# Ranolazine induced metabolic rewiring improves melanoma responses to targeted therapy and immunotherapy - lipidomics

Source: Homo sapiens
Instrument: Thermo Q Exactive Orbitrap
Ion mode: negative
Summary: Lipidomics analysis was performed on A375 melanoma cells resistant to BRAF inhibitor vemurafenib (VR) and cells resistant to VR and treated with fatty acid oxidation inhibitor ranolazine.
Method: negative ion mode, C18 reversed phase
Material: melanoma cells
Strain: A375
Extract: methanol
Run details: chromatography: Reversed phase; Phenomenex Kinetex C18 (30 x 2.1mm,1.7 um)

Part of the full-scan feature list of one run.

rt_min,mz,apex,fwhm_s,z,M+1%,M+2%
2.35,566.3834,7.5e4,3,1,35,-
2.35,224.0273,6.7e4,4,-,-,-
2.35,329.1246,1.4e4,5,-,-,-
2.35,169.0498,1.4e4,35,-,-,-
2.35,531.2812,1.3e4,3,-,-,-
2.36,277.2175,1.5e5,4,1,20,-
2.36,594.3782,2.3e4,4,-,-,-
2.36,766.4885,2.3e4,3,-,-,-
2.36,313.2025,1.5e4,13,-,-,-
2.36,395.2442,4.3e4,4,-,-,-
2.36,466.2944,4.0e4,3,-,-,-
2.36,564.3675,3.8e4,4,1,42,-
2.36,671.4178,3.7e4,3,-,-,-
2.36,233.1028,2.9e4,5,-,-,-
2.36,734.4125,2.1e4,4,-,-,-
2.36,417.2501,1.5e4,8,-,-,-
2.36,517.2658,1.5e4,5,-,-,-
2.36,349.2750,1.4e4,3,-,-,-
2.36,481.3903,1.2e4,2,-,-,-
2.37,599.3805,1.8e4,6,-,-,-
2.37,158.0895,1.5e4,2,-,-,-
2.37,151.0754,1.3e4,5,-,-,-
2.37,297.2075,1.3e4,2,-,-,-
2.38,552.3677,1.8e4,5,-,-,-
2.38,561.3805,1.4e4,2,-,-,-
2.38,387.2755,4.8e4,11,-,-,-
2.38,708.4465,4.2e4,5,1,51,-
2.38,242.1842,1.3e4,4,-,-,-
2.38,488.0658,1.3e4,5,-,-,-
2.39,457.3176,9.7e4,4,1,31,-
2.40,461.2914,3.8e4,3,-,-,-
2.40,526.2523,1.7e4,4,-,-,-
2.40,438.3698,1.6e4,3,-,-,-
2.40,498.3908,1.5e4,3,-,-,-
2.40,170.1179,1.3e4,3,-,-,-
2.40,231.1236,1.3e4,4,-,-,-
2.41,265.2175,2.3e4,8,-,-,-
2.41,1186.1846,2.1e4,3,-,-,-
2.41,578.3468,1.8e4,5,-,-,-
2.41,613.3968,1.6e4,9,-,-,-
2.41,423.2762,1.5e4,4,-,-,-
2.41,164.0709,1.2e4,2,-,-,-
2.42,376.2789,7.4e4,3,-,-,-
2.42,734.4623,2.4e4,4,-,-,-
2.42,283.2438,2.3e4,2,-,-,-
2.42,294.1349,2.1e4,3,-,-,-
2.42,431.1042,1.9e4,2,-,-,-
2.42,354.3100,1.8e4,3,-,-,-
2.42,143.0452,1.2e4,4,-,-,-
2.43,413.2912,5.2e4,16,-,-,-
2.43,508.3406,3.4e4,4,-,-,-
2.43,281.0705,1.8e4,4,-,-,-
2.43,391.3057,1.7e4,7,-,-,-
2.43,158.0894,1.5e4,3,-,-,-
2.43,468.3780,1.4e4,4,-,-,-
2.44,335.2208,5.6e4,13,-,-,-
2.44,255.1604,2.0e4,45,-,-,-
2.44,202.0259,1.4e4,2,-,-,-
2.45,463.3279,1.5e5,4,1,27,-
2.45,450.2992,8.4e4,6,1,22,-
2.45,383.3167,5.2e4,9,-,-,-
2.45,258.9008,2.6e4,42,-,-,-
2.45,494.3620,2.2e4,3,-,-,-
2.45,403.3065,1.8e4,2,-,-,-
2.46,244.8972,6.7e4,44,-,-,-
2.46,608.3939,4.9e4,4,1,34,-
2.46,181.0863,1.6e4,114,-,-,-
2.46,154.0864,1.3e4,5,-,-,-
2.47,463.3057,7.5e4,8,1,35,-
2.47,433.3324,5.2e4,5,-,-,-
2.47,349.2750,2.4e4,3,-,-,-
2.48,171.8845,3.7e4,34,-,-,-
2.48,408.2678,2.6e4,7,-,-,-
2.48,285.2711,2.4e4,98,-,-,-
2.49,245.8948,1.3e5,43,-,-,-
2.49,209.9486,7.5e4,15,-,-,-
2.49,243.9531,7.2e4,48,-,-,-
2.49,217.8779,6.3e4,35,-,-,-
2.49,375.2931,4.5e4,6,-,-,-
2.49,570.7361,4.4e4,2,-,-,-
2.49,216.8800,4.1e4,16,-,-,-
2.49,412.3518,3.7e4,5,-,-,-
2.49,201.9056,3.4e4,19,-,-,-
2.49,306.1349,3.1e4,2,-,-,-
2.50,439.3072,1.1e5,6,-,-,-
2.50,564.3447,1.1e5,5,1,39,-
2.50,413.2176,4.6e4,2,-,-,-
2.50,550.2826,4.2e4,2,-,-,-
2.50,506.3251,3.9e4,3,-,-,-
2.50,361.2356,3.7e4,2,-,-,-
2.50,145.0860,3.3e4,126,-,-,-
2.50,225.9264,3.1e4,15,-,-,-
2.50,503.2863,3.1e4,3,-,-,-
2.51,143.0703,1.7e5,130,-,-,-
2.51,566.3827,1.6e5,3,-,-,-
2.51,129.0546,1.1e5,105,-,-,-
2.51,192.8557,6.5e4,27,-,-,-
2.51,455.3748,5.3e4,19,-,-,-
2.51,253.1445,3.5e4,3,-,-,-
2.51,333.1919,2.2e4,4,-,-,-
2.51,425.3633,8.6e4,8,-,-,-
2.51,395.3528,8.4e4,5,-,-,-
2.51,327.2910,6.4e4,5,-,-,-
2.51,471.3328,6.1e4,11,-,-,-
2.51,299.2226,5.7e4,18,-,-,-
2.51,475.2553,5.4e4,13,-,-,-
2.51,379.3225,5.3e4,21,-,-,-
2.51,469.3891,5.1e4,14,-,-,-
2.51,483.3691,4.8e4,11,-,-,-
2.51,311.1501,4.5e4,7,-,-,-
2.51,367.2857,3.8e4,5,-,-,-
2.51,325.1295,3.7e4,5,-,-,-
2.51,139.0753,3.2e4,8,-,-,-
2.51,201.1491,2.4e4,19,-,-,-
2.53,392.2655,1.4e5,5,1,28,-
2.53,609.5103,1.0e5,5,-,-,-
2.53,997.8099,9.4e4,4,-,-,-
2.53,445.2092,8.9e4,4,-,-,-
2.53,388.4863,8.7e4,6,-,-,-
2.53,355.3222,7.9e4,7,-,-,-
2.53,187.0604,7.8e4,30,-,-,-
2.53,485.3487,7.7e4,12,-,-,-
2.53,293.1786,7.5e4,7,-,-,-
2.53,439.3429,7.3e4,6,-,-,-
2.53,372.2758,7.0e4,7,-,-,-
2.53,139.0058,6.7e4,10,-,-,-
2.53,511.4365,6.5e4,22,-,-,-
2.53,505.1496,6.4e4,3,-,-,-
2.53,489.2701,6.4e4,13,-,-,-
2.53,627.5199,5.5e4,3,-,-,-
2.53,235.9789,5.1e4,5,-,-,-
2.53,474.2860,4.7e4,4,-,-,-
2.53,401.2535,4.1e4,5,-,-,-
2.53,303.1086,4.0e4,8,-,-,-
2.53,155.1066,4.0e4,14,-,-,-
2.53,156.9898,3.9e4,4,-,-,-
2.53,135.0440,3.8e4,129,-,-,-
2.53,509.3837,3.7e4,5,-,-,-
2.53,145.0495,3.7e4,5,-,-,-
2.53,351.2912,3.5e4,5,-,-,-
2.54,311.1687,1.6e5,24,-,-,-
2.54,597.5100,1.5e5,4,-,-,-
2.54,389.0770,1.2e5,6,-,-,-
2.54,467.3745,1.1e5,5,-,-,-
2.54,451.3785,1.0e5,5,-,-,-
2.54,157.0496,8.6e4,4,-,-,-
2.54,243.0873,7.6e4,11,-,-,-
2.54,178.9718,7.6e4,3,-,-,-
2.54,390.0922,7.3e4,10,-,-,-
2.54,425.3278,6.8e4,17,-,-,-
2.54,507.1500,6.6e4,9,-,-,-
2.54,333.1555,6.6e4,12,-,-,-
2.54,487.4003,6.6e4,8,-,-,-
2.54,275.1140,5.7e4,9,-,-,-
2.54,501.4165,5.5e4,10,-,-,-
2.54,409.3317,5.0e4,13,-,-,-
2.54,369.2642,5.0e4,7,-,-,-
2.54,395.3171,4.7e4,5,-,-,-
2.54,217.0391,4.7e4,6,-,-,-
2.54,211.0971,4.5e4,5,-,-,-
2.54,373.1505,4.4e4,12,-,-,-
2.54,511.4007,4.2e4,13,-,-,-
2.54,299.0060,3.6e4,3,-,-,-
2.55,224.0271,1.5e5,4,-,-,-
2.55,313.0784,1.5e5,4,-,-,-
2.55,297.0473,1.0e5,4,-,-,-
2.55,225.0247,9.5e4,6,-,-,-
2.55,752.5106,9.3e4,6,-,-,-
2.55,529.4475,6.3e4,7,-,-,-
2.55,202.9868,5.6e4,6,-,-,-
2.55,341.1610,5.2e4,6,-,-,-
2.55,385.1868,5.0e4,5,-,-,-
2.55,419.2291,5.0e4,6,-,-,-
2.55,313.2018,4.7e4,6,-,-,-
2.55,468.2892,4.7e4,13,-,-,-
2.55,435.2238,4.7e4,6,-,-,-
2.55,417.1774,4.2e4,5,-,-,-
2.55,501.1513,4.1e4,4,-,-,-
2.55,257.2122,4.1e4,18,-,-,-
2.55,167.0704,3.9e4,9,-,-,-
2.55,451.3426,3.5e4,7,-,-,-
2.55,269.1033,3.4e4,7,-,-,-
2.55,150.0551,2.3e4,27,-,-,-
2.56,389.3765,1.5e5,6,-,-,-
2.56,389.2121,1.1e5,9,-,-,-
2.56,240.0585,6.7e4,4,-,-,-
2.56,383.3535,5.9e4,17,-,-,-
2.56,389.4992,5.6e4,7,-,-,-
2.56,241.0561,4.5e4,4,-,-,-
2.56,339.1450,3.8e4,6,-,-,-
2.56,162.0187,3.2e4,7,-,-,-
2.56,325.1653,2.8e4,7,-,-,-
2.57,499.3645,1.1e5,6,-,-,-
2.57,427.1987,7.3e4,11,-,-,-
2.57,523.4727,7.2e4,13,-,-,-
2.57,365.2189,6.7e4,20,-,-,-
2.57,195.1385,4.6e4,6,-,-,-
2.57,437.3642,4.2e4,9,-,-,-
2.57,355.2483,3.7e4,7,-,-,-
2.57,371.2437,3.7e4,6,-,-,-
2.57,186.1574,3.6e4,61,-,-,-
2.57,363.2023,3.6e4,5,-,-,-
2.57,526.2513,3.2e4,3,-,-,-
2.58,454.1946,1.6e5,11,-,-,-
2.58,453.3582,6.2e4,16,-,-,-
2.58,306.2001,5.5e4,11,-,-,-
2.58,361.1501,4.9e4,4,-,-,-
2.58,477.2697,4.5e4,13,-,-,-
2.58,427.2330,4.3e4,5,-,-,-
2.58,469.3530,3.5e4,7,-,-,-
2.59,1268.5958,1.3e5,4,2,150,-
2.59,432.1928,1.1e5,4,-,-,-
2.59,553.4840,8.9e4,13,-,-,-
2.59,540.1692,8.5e4,3,-,-,-
2.59,255.6577,7.9e4,2,-,-,-
2.59,509.4212,7.9e4,5,-,-,-
2.59,144.8652,7.4e4,10,-,-,-
2.59,433.2435,6.3e4,8,-,-,-
2.59,313.1295,6.1e4,40,-,-,-
2.59,495.4050,5.4e4,7,-,-,-
2.59,411.3111,5.4e4,12,-,-,-
2.59,433.3322,5.4e4,3,-,-,-
2.59,250.1447,5.3e4,13,-,-,-
2.59,340.2935,5.1e4,12,-,-,-
2.59,419.2760,5.0e4,3,-,-,-
2.59,163.8393,4.7e4,12,-,-,-
2.59,233.1545,4.2e4,3,-,-,-
2.59,411.2386,3.9e4,10,-,-,-
2.59,355.1583,3.8e4,3,-,-,-
2.59,403.2339,3.3e4,5,-,-,-
2.60,353.2101,1.7e5,4,-,-,-
2.60,419.2394,1.4e5,5,-,-,-
2.60,407.2651,1.4e5,22,-,-,-
2.60,467.2865,1.3e5,22,-,-,-
2.60,413.2204,1.1e5,6,-,-,-
2.60,254.8058,8.6e4,2,-,-,-
2.60,615.4577,7.2e4,3,-,-,-
2.60,397.3686,6.2e4,18,-,-,-
2.60,317.1242,6.0e4,36,-,-,-
2.60,216.8799,5.2e4,9,-,-,-
2.60,339.2165,4.6e4,9,-,-,-
2.60,183.1384,4.0e4,71,-,-,-
2.60,453.1972,2.9e4,4,-,-,-
2.61,430.1968,1.7e5,12,-,-,-
2.61,479.3738,8.1e4,7,-,-,-
2.61,669.4590,6.1e4,4,-,-,-
2.61,525.2490,6.0e4,32,-,-,-
2.61,345.1916,5.1e4,9,-,-,-
2.61,405.2234,4.8e4,4,-,-,-
2.61,194.9052,4.6e4,3,-,-,-
2.61,401.2903,4.5e4,4,-,-,-
2.61,475.2901,4.4e4,2,-,-,-
2.61,160.9784,3.6e4,10,-,-,-
2.61,359.2436,3.2e4,3,-,-,-
2.61,431.1943,1.4e5,6,-,-,-
2.61,903.4633,8.2e4,4,-,-,-
2.61,341.3061,5.7e4,20,-,-,-
2.61,309.1736,4.8e4,18,-,-,-
2.61,293.2488,4.7e4,9,-,-,-
2.61,197.1540,4.2e4,15,-,-,-
2.61,229.1807,4.1e4,13,-,-,-
2.61,329.1247,3.5e4,4,-,-,-
2.61,377.2295,3.4e4,3,-,-,-
2.61,501.2415,2.7e4,4,-,-,-
2.62,390.2678,1.3e5,7,-,-,-
2.62,355.2651,8.9e4,2,-,-,-
2.62,504.1281,6.3e4,11,-,-,-
2.62,315.1890,5.8e4,3,-,-,-
2.62,369.3378,5.6e4,3,-,-,-
2.62,539.4317,5.3e4,8,-,-,-
2.62,494.2240,4.9e4,9,-,-,-
2.62,271.1552,4.9e4,10,-,-,-
2.62,338.2764,4.8e4,4,-,-,-
2.62,236.9766,4.7e4,4,-,-,-
2.62,459.2245,4.6e4,10,-,-,-
2.62,353.1992,4.4e4,7,-,-,-
2.62,427.3419,4.3e4,9,-,-,-
2.62,496.2400,4.0e4,5,-,-,-
2.62,171.8843,3.7e4,7,-,-,-
2.62,397.2952,3.6e4,6,-,-,-
2.62,369.1559,3.3e4,4,-,-,-
2.62,235.9789,3.0e4,3,-,-,-
2.63,720.8962,8.3e4,3,2,66,-
2.63,303.1815,4.9e4,19,-,-,-
2.63,399.2757,4.8e4,10,-,-,-
2.63,299.0263,4.6e4,7,-,-,-
2.63,660.5496,4.0e4,3,-,-,-
2.63,413.3268,3.9e4,15,-,-,-
2.63,474.2860,3.6e4,6,-,-,-
2.63,389.2497,1.2e5,5,-,-,-
2.63,390.2731,9.0e4,6,-,-,-
2.63,391.2627,7.0e4,4,-,-,-
2.63,129.0909,6.6e4,161,-,-,-
2.63,165.8364,4.5e4,21,-,-,-
2.63,225.1491,4.3e4,7,-,-,-
2.63,485.2394,4.1e4,4,-,-,-
2.63,315.2537,3.4e4,7,-,-,-
2.63,455.3020,3.3e4,8,-,-,-
2.64,156.9800,1.4e5,31,-,-,-
2.64,401.0934,4.8e4,3,-,-,-
2.64,349.2356,4.5e4,3,-,-,-
2.64,217.0391,4.5e4,9,-,-,-
2.64,145.0495,4.0e4,4,-,-,-
2.64,559.4715,3.6e4,2,-,-,-
2.64,271.0826,3.2e4,3,-,-,-
2.64,355.2482,2.9e4,3,-,-,-
2.65,389.5095,6.6e4,4,-,-,-
2.65,173.1174,6.2e4,42,-,-,-
2.65,205.6342,5.6e4,3,-,-,-
2.65,537.4525,4.2e4,3,-,-,-
2.65,329.1973,3.9e4,18,-,-,-
2.65,267.1235,3.8e4,4,-,-,-
2.65,363.2880,3.2e4,2,-,-,-
2.65,159.1016,3.0e4,4,-,-,-
2.65,451.3422,2.9e4,3,-,-,-
2.66,491.3589,1.7e5,4,1,27,-
2.66,366.2265,7.3e4,4,-,-,-
2.66,419.2283,4.3e4,3,-,-,-
2.66,567.3536,3.9e4,5,-,-,-
2.66,457.2086,3.7e4,4,-,-,-
2.66,433.2075,3.4e4,5,-,-,-
2.66,427.3067,3.2e4,4,-,-,-
2.66,201.9054,2.8e4,4,-,-,-
2.67,353.3059,1.6e5,10,-,-,-
2.67,497.4219,5.4e4,8,-,-,-
2.67,269.1033,4.2e4,9,-,-,-
2.67,567.4997,4.2e4,5,-,-,-
2.67,143.9902,3.4e4,5,-,-,-
2.67,401.2537,3.3e4,4,-,-,-
2.67,441.3583,2.9e4,3,-,-,-
2.68,517.2655,4.5e4,8,-,-,-
2.68,512.2351,4.1e4,5,-,-,-
2.69,453.3951,1.4e5,9,-,-,-
2.69,242.1761,1.2e5,5,-,-,-
2.69,209.9486,9.3e4,6,-,-,-
2.69,415.3214,7.9e4,2,-,-,-
2.69,244.8970,4.6e4,8,-,-,-
2.69,255.1600,3.6e4,4,-,-,-
2.69,281.1397,3.3e4,5,-,-,-
2.69,526.2515,3.1e4,3,-,-,-
2.69,161.9125,3.1e4,3,-,-,-
2.70,481.2468,1.1e5,5,2,37,-
2.70,381.2291,1.0e5,4,-,-,-
2.70,441.2504,6.2e4,6,-,-,-
2.70,421.3694,5.1e4,8,-,-,-
2.70,225.9262,3.7e4,4,-,-,-
2.70,427.2329,3.6e4,2,-,-,-
2.70,229.0715,3.5e4,5,-,-,-
2.70,522.2371,2.8e4,4,-,-,-
2.71,285.0982,5.9e4,18,-,-,-
2.71,135.0438,5.0e4,9,-,-,-
2.71,207.1386,4.2e4,31,-,-,-
2.71,531.2801,4.2e4,10,-,-,-
2.71,443.2646,3.9e4,3,-,-,-
2.71,195.1384,3.2e4,4,-,-,-
2.71,357.2800,1.7e5,3,-,-,-
2.71,627.3539,1.5e5,3,-,-,-
2.71,503.1262,1.3e5,15,-,-,-
2.71,467.4112,5.1e4,14,-,-,-
2.71,214.1524,4.6e4,14,-,-,-
2.71,395.3170,4.5e4,11,-,-,-
2.71,447.2229,4.5e4,13,-,-,-
2.71,343.2495,3.8e4,6,-,-,-
2.73,695.5645,1.1e5,6,1,47,-
2.73,535.1809,9.2e4,4,-,-,-
2.73,159.0652,6.9e4,35,-,-,-
2.73,187.0968,6.6e4,36,-,-,-
2.73,477.2493,6.2e4,42,-,-,-
2.73,373.2237,5.0e4,14,-,-,-
2.73,552.2657,3.3e4,9,-,-,-
2.74,808.5735,1.1e5,3,-,-,-
2.74,839.4872,1.0e5,4,-,-,-
2.74,360.2390,9.1e4,21,-,-,-
2.74,437.4000,8.5e4,8,-,-,-
2.74,417.5565,8.1e4,3,-,-,-
2.74,400.3067,7.0e4,5,-,-,-
2.74,418.2879,6.8e4,11,-,-,-
2.74,215.1284,6.6e4,20,-,-,-
2.74,425.4009,6.5e4,12,-,-,-
2.74,455.2649,5.9e4,8,-,-,-
2.74,441.2863,5.9e4,16,-,-,-
2.74,259.0822,5.9e4,18,-,-,-
2.74,203.0225,5.5e4,3,-,-,-
2.74,455.2295,5.5e4,27,-,-,-
2.74,215.1648,5.5e4,25,-,-,-
2.74,441.3225,5.3e4,26,-,-,-
2.74,397.2240,5.2e4,25,-,-,-
2.74,202.9868,5.0e4,6,-,-,-
2.74,275.1140,4.8e4,4,-,-,-
2.74,284.2592,4.8e4,4,-,-,-
2.74,523.4363,4.7e4,11,-,-,-
2.74,261.0979,4.7e4,3,-,-,-
2.74,160.9784,4.4e4,9,-,-,-
2.74,481.3888,4.3e4,5,-,-,-
2.74,435.2229,4.1e4,11,-,-,-
2.74,282.2440,4.0e4,5,-,-,-
2.74,325.2018,4.0e4,3,-,-,-
2.74,516.2294,3.7e4,5,-,-,-
2.75,231.0872,1.5e5,28,-,-,-
2.75,471.2618,8.2e4,17,-,-,-
